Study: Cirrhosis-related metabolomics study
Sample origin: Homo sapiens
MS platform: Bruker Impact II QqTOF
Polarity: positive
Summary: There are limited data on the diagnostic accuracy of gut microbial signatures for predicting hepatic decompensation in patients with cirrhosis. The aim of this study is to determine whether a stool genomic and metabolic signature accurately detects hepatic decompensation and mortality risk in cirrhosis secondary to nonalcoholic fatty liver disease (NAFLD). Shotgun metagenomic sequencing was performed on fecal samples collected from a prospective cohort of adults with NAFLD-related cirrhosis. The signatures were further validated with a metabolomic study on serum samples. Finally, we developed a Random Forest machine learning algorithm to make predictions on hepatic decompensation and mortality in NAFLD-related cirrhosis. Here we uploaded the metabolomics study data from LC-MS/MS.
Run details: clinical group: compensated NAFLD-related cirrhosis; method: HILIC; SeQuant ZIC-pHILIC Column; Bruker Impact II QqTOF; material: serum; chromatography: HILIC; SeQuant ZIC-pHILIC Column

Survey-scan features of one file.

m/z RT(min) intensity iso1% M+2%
314.342 9.54 4.2e3 - -
144.103 9.54 4.2e3 - -
162.077 9.59 3.6e3 - -
132.077 9.64 3.0e5 5 -
104.107 9.64 2.1e5 - -
129.067 9.74 3.5e4 5 -
203.053 9.79 2.6e4 8 -
383.116 9.79 7.9e3 16 -
152.038 9.79 4.4e3 - -
230.097 9.79 4.1e3 - -
90.055 9.84 1.7e5 3 -
180.088 9.84 4.6e4 9 -
163.061 9.84 2.5e4 9 -
733.331 9.84 1.5e4 72 -
145.051 9.84 1.1e4 7 -
270.119 9.84 9.5e3 - -
166.054 9.84 6.3e3 - -
85.028 9.84 4.6e3 - -
127.040 9.84 4.0e3 - -
126.103 9.84 3.1e3 - -
116.071 9.89 2.8e3 - -
169.037 9.94 5.9e4 - -
134.082 9.94 7.5e3 - -
120.066 9.99 8.3e4 5 -
102.055 9.99 1.2e4 - -
74.060 9.99 1.2e4 - -
169.059 10.13 1.0e4 - -
293.146 10.21 3.9e3 - -
167.075 10.21 3.4e3 - -
147.077 10.22 9.7e5 5 1
130.051 10.22 6.3e5 5 1
101.071 10.22 2.7e4 4 -
118.062 10.22 9.1e3 - -
84.045 10.27 3.2e4 5 -
713.067 10.32 1.8e4 30 77
711.070 10.32 1.5e4 32 -
76.040 10.32 1.1e4 - -
607.062 10.32 1.1e4 46 50
605.065 10.32 1.0e4 - -
658.067 10.32 8.8e3 - -
717.060 10.32 8.6e3 15 42
660.064 10.32 7.9e3 13 75
793.569 10.32 4.9e3 74 55
656.070 10.32 4.5e3 - -
603.067 10.32 4.4e3 - -
499.058 10.32 4.1e3 - -
792.571 10.32 3.9e3 - -
664.058 10.32 3.6e3 - -
177.045 10.32 3.5e3 - -
497.061 10.32 3.3e3 - -
791.571 10.32 2.9e3 - -
740.569 10.32 2.8e3 - -
709.073 10.37 7.7e3 22 -
606.064 10.37 6.9e3 - -
604.067 10.37 4.0e3 - -
501.056 10.37 3.1e3 - -
446.055 10.37 2.9e3 - -
219.099 10.37 2.8e3 - -
179.042 10.37 2.8e3 - -
126.023 10.41 3.7e4 2 5
137.072 10.41 3.8e3 - -
87.055 10.51 8.7e3 - -
176.104 10.56 2.6e5 7 1
159.077 10.56 1.8e5 7 1
133.062 10.56 6.9e4 5 -
113.072 10.56 1.1e4 - -
116.071 10.56 5.3e3 - -
116.035 10.56 4.9e3 - -
115.087 10.56 4.1e3 - -
70.066 10.56 2.9e3 - -
114.056 10.56 2.6e3 - -
148.061 10.61 2.0e5 6 -
106.050 10.61 5.4e4 - -
102.055 10.61 1.8e4 - -
84.045 10.61 9.6e3 - -
177.088 10.61 7.1e3 - -
162.077 10.61 5.1e3 - -
88.040 10.61 5.0e3 - -
155.044 10.61 4.4e3 - -
276.143 10.61 2.9e3 - -
489.226 10.61 2.7e3 67 -
223.093 10.65 1.6e4 9 -
170.093 10.65 1.4e4 10 -
212.096 10.65 1.0e4 - -
294.155 10.65 6.9e3 21 -
198.098 10.65 5.9e3 13 -
128.033 10.65 3.0e3 - -
276.119 10.70 4.8e4 - -
280.139 10.70 1.3e4 17 -
287.650 10.70 7.1e3 - -
262.129 10.70 7.0e3 14 -
288.074 10.70 5.2e3 - -
278.646 10.70 4.0e3 - -
117.114 10.70 2.7e3 - -
309.129 10.75 9.2e3 - -
574.296 10.75 4.3e3 35 -
263.085 10.75 2.8e3 - -
134.046 10.80 9.1e3 - -
198.098 10.90 3.7e3 - -
203.053 10.93 8.7e3 10 -
383.116 10.94 5.6e3 12 -
241.031 12.04 6.9e3 12 13
170.093 12.65 1.9e4 - -
110.072 12.67 3.4e3 - -
310.192 12.77 2.8e3 - -
133.029 12.82 2.2e4 - -
315.232 12.83 3.2e3 - -
170.094 13.04 1.7e4 - -
156.078 13.06 2.2e4 - -
178.060 13.42 3.4e3 - -
203.151 14.46 8.4e3 13 -
189.161 14.63 5.7e3 - -
175.145 14.74 2.8e3 - -
83.022 15.29 3.1e3 - -
161.130 15.34 6.4e3 14 -
309.165 15.75 5.4e3 18 -
295.150 15.99 6.1e3 15 -
169.096 16.12 5.0e3 - -
147.114 16.15 2.3e5 7 -
130.087 16.15 7.5e4 - -
84.081 16.15 7.3e3 - -
293.218 16.17 6.0e3 24 -
129.103 16.17 4.0e3 - -
131.091 16.21 5.6e3 - -
118.087 16.40 6.4e3 - -
133.098 16.59 1.2e5 6 1
116.071 16.59 6.4e4 7 -
115.087 16.59 1.6e4 - -
265.187 16.60 6.2e3 14 -
70.065 16.63 5.1e3 - -
189.135 16.64 9.1e3 - -
155.080 16.64 4.6e3 - -
83.022 16.94 2.9e3 - -
175.120 16.96 4.3e4 9 -
90.977 17.08 4.7e3 - -
197.102 17.13 6.4e3 - -
486.978 17.13 5.8e3 - -
568.981 17.13 3.6e3 - -
650.984 17.13 3.5e3 - -
732.985 17.13 3.4e3 20 -
814.988 17.18 3.1e3 - -
219.083 17.23 5.9e3 - -
706.002 17.23 3.0e3 - -
500.993 17.33 2.5e4 - -
418.989 17.33 1.7e4 - -
747.002 17.33 1.3e4 22 -
584.000 17.33 3.4e3 - -
830.007 17.33 2.7e3 30 -
105.996 17.38 2.1e4 - -
172.981 17.38 9.3e3 - -
993.011 17.38 4.8e3 - -
336.986 17.38 3.7e3 - -
911.008 17.43 5.7e3 - -
672.508 17.43 2.8e3 61 -
582.996 17.48 1.7e4 - -
664.999 17.48 1.4e4 18 -
829.004 17.48 1.1e4 - -
836.014 17.48 9.9e3 54 -
877.015 17.48 8.3e3 22 -
672.008 17.48 7.3e3 23 -
631.006 17.48 5.6e3 - -
795.513 17.48 4.7e3 49 -
515.009 17.53 3.6e5 12 3
433.005 17.53 3.5e5 10 2
597.012 17.53 1.9e5 16 4
679.015 17.53 1.2e5 18 5
351.001 17.53 1.2e5 9 -
843.021 17.53 6.8e4 23 6
720.017 17.53 2.7e4 17 -
802.020 17.53 2.4e4 49 -
638.014 17.53 1.9e4 14 -
884.023 17.53 1.8e4 24 4
761.520 17.53 1.2e4 12 -
754.010 17.53 1.2e4 17 -
720.518 17.53 1.1e4 13 -
843.523 17.53 1.1e4 149 -
187.011 17.53 1.0e4 - -
713.009 17.53 1.0e4 16 -
884.525 17.53 8.5e3 15 -
925.526 17.53 7.6e3 102 -
918.017 17.53 7.4e3 27 -
638.516 17.53 6.6e3 39 -
754.512 17.53 4.6e3 17 -
1000.020 17.53 4.6e3 63 -
877.517 17.53 4.1e3 17 -
918.518 17.53 3.7e3 18 -
597.515 17.53 3.3e3 - -
268.999 17.58 1.1e6 6 1
186.996 17.58 7.6e5 4 1
761.018 17.58 9.2e4 21 5
925.024 17.58 3.0e4 26 6
254.983 17.58 2.9e4 8 -
966.027 17.58 1.1e4 22 -
795.012 17.58 1.1e4 21 -
966.529 17.58 6.3e3 18 -
959.018 17.58 6.1e3 - -
106.997 17.58 4.3e3 - -
501.997 17.58 3.6e3 - -
959.522 17.58 3.0e3 - -
104.993 17.63 9.1e5 - -
